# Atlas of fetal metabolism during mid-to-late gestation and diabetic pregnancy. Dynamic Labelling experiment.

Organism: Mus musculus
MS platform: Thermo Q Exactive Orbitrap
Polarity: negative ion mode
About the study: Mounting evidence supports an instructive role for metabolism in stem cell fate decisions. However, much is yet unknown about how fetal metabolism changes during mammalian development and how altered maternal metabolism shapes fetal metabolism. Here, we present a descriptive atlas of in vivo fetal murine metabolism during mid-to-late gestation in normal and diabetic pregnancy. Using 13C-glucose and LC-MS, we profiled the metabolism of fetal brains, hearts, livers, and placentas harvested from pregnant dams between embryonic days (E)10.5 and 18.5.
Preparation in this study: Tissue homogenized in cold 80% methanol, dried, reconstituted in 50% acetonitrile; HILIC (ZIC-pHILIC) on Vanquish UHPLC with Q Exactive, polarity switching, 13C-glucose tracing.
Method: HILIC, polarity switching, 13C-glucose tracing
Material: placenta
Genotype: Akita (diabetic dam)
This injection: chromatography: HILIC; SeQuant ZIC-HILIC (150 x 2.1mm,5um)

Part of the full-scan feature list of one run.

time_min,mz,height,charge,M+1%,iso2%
9.18,175.0232,1.4e5,-,-,-
9.18,406.0128,1.1e5,-,-,-
9.18,281.0032,7.2e4,-,-,-
9.18,150.0404,6.3e4,-,-,-
9.18,503.9892,4.7e4,-,-,-
9.18,427.9943,4.4e4,-,-,-
9.18,378.9795,4.1e4,-,-,-
9.18,362.0257,3.4e4,-,-,-
9.18,400.0047,2.6e4,-,-,-
9.18,173.0076,2.6e4,-,-,-
9.18,263.0405,2.4e4,-,-,-
9.18,336.9983,2.3e4,-,-,-
9.18,547.9527,2.2e4,-,-,-
9.18,140.9849,1.4e4,-,-,-
9.23,262.0314,1.9e5,1,28,24
9.23,349.0525,8.1e4,-,-,-
9.23,198.9994,6.0e4,-,-,-
9.23,383.9987,3.8e4,-,-,-
9.23,138.9786,2.8e4,-,-,-
9.23,160.9605,2.3e4,-,-,-
9.23,212.9532,2.3e4,-,-,-
9.23,288.9077,2.1e4,-,-,-
9.23,236.9201,1.5e4,-,-,-
9.23,125.8986,9.5e3,-,-,-
9.30,275.0872,1.2e5,-,-,-
9.30,73.9128,2.1e4,-,-,-
9.30,226.0378,1.5e4,-,-,-
9.30,268.9003,1.1e4,-,-,-
9.35,527.9678,1.5e5,-,-,-
9.35,313.1700,1.2e5,-,-,-
9.35,187.1073,1.1e5,-,-,-
9.35,208.9332,7.9e4,-,-,-
9.35,424.9750,6.3e4,-,-,-
9.35,549.9499,6.3e4,-,-,-
9.35,323.0271,6.1e4,-,-,-
9.35,189.1141,5.1e4,-,-,-
9.35,286.9108,5.0e4,-,-,-
9.35,210.9302,3.8e4,-,-,-
9.35,308.9770,3.6e4,-,-,-
9.35,263.1600,3.3e4,-,-,-
9.35,329.1316,2.3e4,-,-,-
9.35,446.9566,2.3e4,-,-,-
9.35,571.9316,2.0e4,-,-,-
9.35,307.9938,1.8e4,-,-,-
9.35,318.0928,1.6e4,-,-,-
9.35,209.0892,1.5e4,-,-,-
9.35,234.9199,1.3e4,-,-,-
9.35,178.9324,1.3e4,-,-,-
9.35,218.9095,1.1e4,-,-,-
9.35,132.8662,9.8e3,-,-,-
9.35,105.0542,8.9e3,-,-,-
9.35,97.0392,8.9e3,-,-,-
9.35,220.8859,8.3e3,-,-,-
9.35,138.0545,7.9e3,-,-,-
9.41,232.9233,1.7e5,-,-,-
9.41,173.9559,5.4e4,-,-,-
9.41,335.1560,5.2e4,-,-,-
9.41,264.9072,4.8e4,-,-,-
9.41,317.0975,3.8e4,-,-,-
9.41,174.9531,3.6e4,-,-,-
9.41,304.8996,3.4e4,-,-,-
9.41,210.9999,2.8e4,-,-,-
9.41,233.9229,2.7e4,-,-,-
9.41,271.9989,2.3e4,-,-,-
9.41,238.9278,2.2e4,-,-,-
9.41,350.8685,2.0e4,-,-,-
9.41,310.9006,1.4e4,-,-,-
9.41,145.0966,1.4e4,-,-,-
9.47,128.0337,1.3e5,-,-,-
9.47,190.0342,7.4e4,-,-,-
9.47,294.9023,5.9e4,-,-,-
9.47,545.1697,3.1e4,-,-,-
9.47,587.1802,2.8e4,-,-,-
9.47,277.9234,2.5e4,-,-,-
9.47,370.8705,2.0e4,-,-,-
9.47,258.9022,1.8e4,-,-,-
9.47,785.1700,1.8e4,-,-,-
9.47,587.1303,1.8e4,-,-,-
9.47,292.8903,1.7e4,-,-,-
9.47,261.0716,1.6e4,-,-,-
9.47,347.9860,1.4e4,-,-,-
9.47,701.1884,1.1e4,-,-,-
9.47,436.8428,1.1e4,-,-,-
9.47,246.8967,1.1e4,-,-,-
9.47,117.0541,1.1e4,-,-,-
9.47,180.9245,9.9e3,-,-,-
9.47,286.8891,9.6e3,-,-,-
9.47,144.0551,8.9e3,-,-,-
9.47,155.0697,8.8e3,-,-,-
9.53,687.1936,8.1e4,1,29,-
9.53,73.9136,4.6e4,-,-,-
9.53,567.1516,3.8e4,-,-,-
9.53,763.1880,3.0e4,-,-,-
9.53,589.1333,2.5e4,-,-,-
9.53,156.9425,2.5e4,-,-,-
9.53,400.8665,2.1e4,-,-,-
9.53,671.2319,2.1e4,-,-,-
9.53,145.0499,1.7e4,-,-,-
9.53,807.1516,1.5e4,-,-,-
9.53,793.1573,1.2e4,-,-,-
9.53,156.9535,1.2e4,-,-,-
9.59,162.9590,1.5e5,-,-,-
9.59,742.0651,1.2e5,-,-,-
9.59,309.5052,7.7e4,-,-,-
9.59,274.1398,5.7e4,-,-,-
9.59,313.0027,5.6e4,-,-,-
9.59,334.8947,5.3e4,-,-,-
9.59,216.9328,4.8e4,-,-,-
9.59,150.9608,3.9e4,-,-,-
9.59,256.9256,2.8e4,-,-,-
9.59,338.0649,2.3e4,-,-,-
9.59,312.9128,2.1e4,-,-,-
9.59,220.9171,1.9e4,-,-,-
9.59,377.9811,1.9e4,-,-,-
9.59,767.2424,1.6e4,-,-,-
9.59,194.9385,1.5e4,-,-,-
9.59,144.9738,1.4e4,-,-,-
9.59,156.9503,1.1e4,-,-,-
9.59,260.9277,1.1e4,-,-,-
9.64,337.0429,3.1e4,-,-,-
9.64,268.9232,2.1e4,-,-,-
9.64,166.0595,1.5e4,-,-,-
9.64,298.9122,1.5e4,-,-,-
9.64,237.9309,1.5e4,-,-,-
9.64,314.8844,1.2e4,-,-,-
9.71,402.0090,1.6e5,-,-,-
9.71,287.9521,1.1e5,-,-,-
9.71,270.9380,1.0e5,-,-,-
9.71,206.9662,9.9e4,-,-,-
9.71,366.9251,7.3e4,-,-,-
9.71,138.9859,7.3e4,-,-,-
9.71,110.9684,7.0e4,-,-,-
9.71,209.9747,6.8e4,-,-,-
9.71,198.9527,5.7e4,-,-,-
9.71,289.9478,4.6e4,-,-,-
9.71,200.9638,4.5e4,-,-,-
9.71,228.9480,4.3e4,-,-,-
9.71,348.9151,3.8e4,-,-,-
9.71,290.9453,2.9e4,-,-,-
9.71,114.9828,1.8e4,-,-,-
9.71,137.9896,1.8e4,-,-,-
9.71,197.9564,1.4e4,-,-,-
9.71,868.2903,1.1e4,-,-,-
9.76,236.0221,1.3e5,-,-,-
9.76,303.0820,1.3e5,-,-,-
9.76,285.0716,9.6e4,-,-,-
9.76,332.0292,5.7e4,-,-,-
9.76,105.0178,4.4e4,-,-,-
9.76,681.0698,2.9e4,-,-,-
9.76,204.9976,1.8e4,-,-,-
9.82,304.0595,1.8e5,-,-,-
9.82,293.5327,1.5e5,2,24,-
9.82,226.9403,1.3e5,-,-,-
9.82,611.1935,1.0e5,-,-,-
9.82,288.9581,9.6e4,-,-,-
9.82,429.0257,7.8e4,-,-,-
9.82,306.0750,7.7e4,-,-,-
9.82,649.0971,7.6e4,-,-,-
9.82,296.0622,6.6e4,-,-,-
9.82,665.0652,5.7e4,-,-,-
9.82,318.0927,5.6e4,-,-,-
9.82,138.9691,5.5e4,-,-,-
9.82,229.9505,4.9e4,-,-,-
9.82,216.9171,4.3e4,-,-,-
9.82,693.0623,3.8e4,-,-,-
9.82,326.0414,3.8e4,-,-,-
9.82,308.0466,3.4e4,-,-,-
9.82,610.0537,3.1e4,-,-,-
9.82,143.0446,2.5e4,-,-,-
9.82,390.9798,2.4e4,-,-,-
9.82,152.9847,2.2e4,-,-,-
9.82,174.9069,1.8e4,-,-,-
9.82,158.0807,1.7e4,-,-,-
9.82,74.9892,1.6e4,-,-,-
9.82,146.9858,1.5e4,-,-,-
9.82,177.0905,1.1e4,-,-,-
9.82,125.0955,1.1e4,-,-,-
9.82,72.9682,9.8e3,-,-,-
9.87,753.0746,1.6e5,1,29,-
9.87,275.0872,1.5e5,-,-,-
9.87,338.0470,1.4e5,-,-,-
9.87,775.0571,1.0e5,1,27,-
9.87,70.3481,6.4e4,-,-,-
9.87,667.0616,6.2e4,1,45,42
9.87,797.0393,5.7e4,-,-,-
9.87,162.9561,5.6e4,-,-,-
9.87,671.0793,5.5e4,-,-,-
9.87,194.9352,5.4e4,-,-,-
9.87,699.0696,5.0e4,-,-,-
9.87,96.9619,4.3e4,-,-,-
9.87,297.0813,3.8e4,-,-,-
9.87,819.0203,3.7e4,-,-,-
9.87,398.0141,3.1e4,-,-,-
9.87,96.9615,2.4e4,-,-,-
9.87,482.2594,2.4e4,-,-,-
9.87,925.2323,2.1e4,-,-,-
9.87,380.0135,1.9e4,-,-,-
9.87,254.9900,1.8e4,-,-,-
9.87,411.0152,1.7e4,-,-,-
9.87,172.9911,1.4e4,-,-,-
